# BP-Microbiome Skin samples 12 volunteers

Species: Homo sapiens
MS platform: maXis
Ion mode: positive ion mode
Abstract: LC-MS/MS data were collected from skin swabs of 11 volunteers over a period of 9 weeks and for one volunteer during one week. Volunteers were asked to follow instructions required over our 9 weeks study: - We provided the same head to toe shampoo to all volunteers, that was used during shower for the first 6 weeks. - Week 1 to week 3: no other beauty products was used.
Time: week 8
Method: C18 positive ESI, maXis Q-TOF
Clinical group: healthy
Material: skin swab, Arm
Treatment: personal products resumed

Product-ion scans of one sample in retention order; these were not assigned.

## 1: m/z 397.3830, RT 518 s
95.0825 518
121.1040 999
135.1190 555
149.1282 647
175.1521 638
177.1626 611
203.1883 592
255.2156 518
279.0318 759
397.3842 888

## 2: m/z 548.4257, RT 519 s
101.0976 491
102.1046 300
115.1132 999
117.0914 325
173.1481 770
193.1510 312
232.1813 500
243.1739 591
407.3062 337
539.9064 366

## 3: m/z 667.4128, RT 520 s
141.1655 972
200.9558 531
214.1600 549
227.2048 999
310.8457 558
523.3782 576
536.3647 531
540.0080 612
599.4344 810
665.4460 576

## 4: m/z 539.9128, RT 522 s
115.1114 488
117.0918 353
173.1541 999
175.1308 374
227.2503 135
231.1946 260
231.2233 135
232.2015 208
233.1726 161
416.8778 151

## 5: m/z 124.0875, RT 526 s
105.9527 217
124.0846 999

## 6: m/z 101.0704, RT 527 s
82.2387 361
101.0701 999

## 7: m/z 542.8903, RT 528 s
115.1107 905
117.0908 999
173.1560 994
175.1284 682
185.1327 376
231.2008 638
290.2467 509
347.2715 425
381.8244 381
494.3318 371

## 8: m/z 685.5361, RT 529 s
233.2169 550
249.1826 496
270.2097 676
291.2499 999
362.2249 503
447.3330 653
456.3037 558
516.7864 480
677.5205 488
685.5361 598

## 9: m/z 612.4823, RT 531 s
85.1008 837
88.9805 878
97.1111 918
127.1477 824
252.8897 904
283.2615 810
304.7597 851
346.7935 851
412.6837 851
578.2465 999

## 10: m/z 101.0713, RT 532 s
75.1477 43
101.0717 999

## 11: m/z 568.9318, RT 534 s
101.0971 306
115.1105 999
117.0933 800
173.1531 485
175.1352 502
226.9500 265
231.1983 285
233.1721 357
283.1847 265
371.2358 291

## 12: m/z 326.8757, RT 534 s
88.9768 392
90.9766 925
95.0476 340
120.9815 363
134.9966 414
158.9639 999
231.2236 407
238.8763 333
243.8703 414
310.2299 407

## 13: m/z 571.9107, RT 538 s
101.0988 299
115.1113 680
117.0913 414
173.1548 999
175.1321 550
214.1545 397
231.1989 243
232.2070 254
233.1756 354
289.2367 309

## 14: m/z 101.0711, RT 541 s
98.0047 999
101.0723 575

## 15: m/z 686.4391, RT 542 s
162.1256 223
233.1414 233
290.2606 223
297.7526 250
322.2451 220
387.2434 312
408.3908 223
590.5791 264
642.6815 233
686.4377 999

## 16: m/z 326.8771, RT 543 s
90.9763 999
158.9641 539
190.9004 383
190.9471 389
245.2164 357
269.1424 279
280.9012 344
307.7099 519
311.1859 357
312.2634 324

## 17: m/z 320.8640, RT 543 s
80.9459 242
107.0669 437
108.8764 382
162.9060 999
184.8893 687
209.0964 328
261.8962 484
262.1569 359
265.1394 546
319.2719 351

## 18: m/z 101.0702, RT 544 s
101.0696 999

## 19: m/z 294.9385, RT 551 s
80.9457 366
86.0680 533
90.9772 791
136.0702 433
158.9679 316
167.9914 391
226.9488 999
251.9640 325
279.2239 475
293.2342 350

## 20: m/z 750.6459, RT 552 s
89.0612 211
133.0817 162
158.9667 158
176.9218 162
255.2307 374
256.2360 190
269.2472 341
283.2649 999
284.2669 448
750.6476 730

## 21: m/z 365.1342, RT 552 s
90.9747 465
123.0809 452
139.1181 395
184.8911 617
195.1175 305
226.9518 401
227.0079 356
252.8487 318
296.8681 528
365.1374 999

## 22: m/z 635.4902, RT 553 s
115.1105 999
250.1344 562
272.1946 449
334.9102 586
481.4052 550
527.8767 455
626.9711 670
627.4717 502
629.4447 449
635.4825 502

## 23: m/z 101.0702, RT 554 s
90.9775 285
91.3115 410
98.0065 624
98.3670 294
101.0713 999

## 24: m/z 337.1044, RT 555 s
97.1053 379
107.0916 379
150.0717 419
185.8909 346
190.8977 338
200.8658 354
221.2287 395
231.9225 290
279.0684 338
337.1038 999

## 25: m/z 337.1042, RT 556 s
82.9434 290
151.0988 349
219.8589 215
278.1328 238
292.2247 279
293.0068 337
321.2963 180
335.1870 215
335.2962 290
337.1051 999

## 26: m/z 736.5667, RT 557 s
124.0777 431
133.0016 456
141.1639 999
147.1033 450
219.1373 443
312.7450 468
338.7340 443
392.3099 475
734.6415 656
736.5609 562

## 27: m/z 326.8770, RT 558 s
90.9768 999
158.9662 598
164.9267 472
179.1472 370
256.8951 448
259.8251 354
267.1630 346
275.2061 378
325.1308 519
325.3172 440

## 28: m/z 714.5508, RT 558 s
133.0885 847
141.1638 796
241.1737 635
262.2211 728
264.1884 652
396.3003 677
407.3286 652
481.4138 635
576.4962 863
714.5458 999

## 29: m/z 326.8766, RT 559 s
90.9766 256
119.0843 231
121.9915 481
158.9608 999
190.9012 341
205.1964 268
231.9281 286
258.8932 219
282.8431 311
325.0516 256

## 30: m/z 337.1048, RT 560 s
91.0817 419
133.0838 266
135.0056 516
200.9471 250
213.2182 500
268.8542 387
291.2462 274
296.0972 354
319.2784 290
337.1039 999

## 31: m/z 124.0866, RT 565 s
123.0926 133
123.9601 25
124.0362 122
124.0864 999

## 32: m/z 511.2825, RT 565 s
142.9408 999
144.9387 216
160.9529 173
177.0142 169
190.8672 173
294.7033 179
302.2141 199
492.4413 206
495.4147 199
508.5984 179

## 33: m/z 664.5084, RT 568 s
115.1119 777
117.0886 504
173.1536 831
231.1908 836
243.1753 495
270.7152 583
327.7621 539
656.0004 687
662.5878 579
664.5098 999

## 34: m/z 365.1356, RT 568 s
151.1035 294
161.0186 231
179.0941 273
184.8889 515
226.9508 652
280.9778 237
297.2105 247
298.8612 210
348.2873 226
365.1374 999

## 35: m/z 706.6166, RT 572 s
101.0986 142
177.1095 146
227.1785 132
255.2344 170
256.2358 134
269.2450 388
283.2637 999
284.2688 246
309.2738 134
706.6130 832

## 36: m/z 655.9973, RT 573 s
115.1106 441
117.0914 714
157.1247 301
173.1523 999
175.1339 298
187.0960 250
214.1528 335
231.1933 398
243.1752 451
653.4388 301

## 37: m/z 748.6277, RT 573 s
135.1189 448
164.9215 506
175.1335 501
219.2164 390
281.2483 999
282.2460 493
309.2793 501
669.4663 514
669.9737 370
748.6253 929

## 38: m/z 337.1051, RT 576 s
107.9696 442
151.0987 469
224.0999 504
227.9403 345
269.8568 265
270.9846 300
291.9457 460
319.2954 999
320.2812 354
337.1086 981

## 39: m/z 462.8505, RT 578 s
90.9796 395
107.9696 613
115.1113 395
148.0570 546
158.9619 520
183.2089 395
206.9114 479
226.9526 999
226.9897 453
458.9782 495

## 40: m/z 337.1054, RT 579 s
132.9854 140
309.7670 292
310.9052 211
319.3044 200
320.2954 194
321.2140 335
337.1031 999

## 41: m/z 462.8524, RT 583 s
90.9771 417
132.9853 352
158.9666 575
185.1298 453
226.9491 999
265.2072 496
267.0914 704
349.8172 367
359.1252 388
400.2397 374

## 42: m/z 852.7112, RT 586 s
76.0725 264
267.0980 268
269.2509 468
270.2536 320
283.2656 999
284.2679 332
352.8018 296
499.3386 288
782.9014 268
852.7222 983

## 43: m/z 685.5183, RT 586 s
99.0826 462
115.1115 589
117.0895 987
158.9653 728
173.1536 999
231.1963 468
233.1754 855
250.2097 560
269.7193 757
682.5670 676

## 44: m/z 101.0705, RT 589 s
93.1748 284
101.0709 999

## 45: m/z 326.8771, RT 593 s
90.9759 378
90.9945 412
120.9880 695
149.0431 520
158.9650 999
190.0990 331
190.9029 378
195.1340 398
248.1511 472
262.9006 331

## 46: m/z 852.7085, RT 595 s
101.0965 401
117.0883 379
226.9498 719
232.0401 368
252.8834 357
283.2643 851
504.6874 434
552.6876 357
604.3428 379
852.7071 999

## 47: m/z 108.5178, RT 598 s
77.9970 250
87.0031 856
88.0230 319
90.9477 225
96.0105 901
98.0137 999
100.0122 201
105.0217 250
106.0139 307
107.0175 291

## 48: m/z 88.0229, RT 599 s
79.0168 799
86.0055 953
88.0243 999

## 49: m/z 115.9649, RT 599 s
93.9981 874
97.9514 765
104.0076 812
106.0940 94
107.9573 843
113.9625 999
114.0899 749
115.9683 827

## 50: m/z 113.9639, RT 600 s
90.0167 389
90.0356 308
90.9468 313
93.0023 378
94.9439 286
102.0101 400
102.9580 443
103.9488 378
111.0170 443
113.9626 999

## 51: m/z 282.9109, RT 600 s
172.8644 413
213.8953 393
224.8850 389
226.8918 451
231.8995 696
236.8785 717
241.8849 510
254.8905 372
259.8951 999
260.8983 376
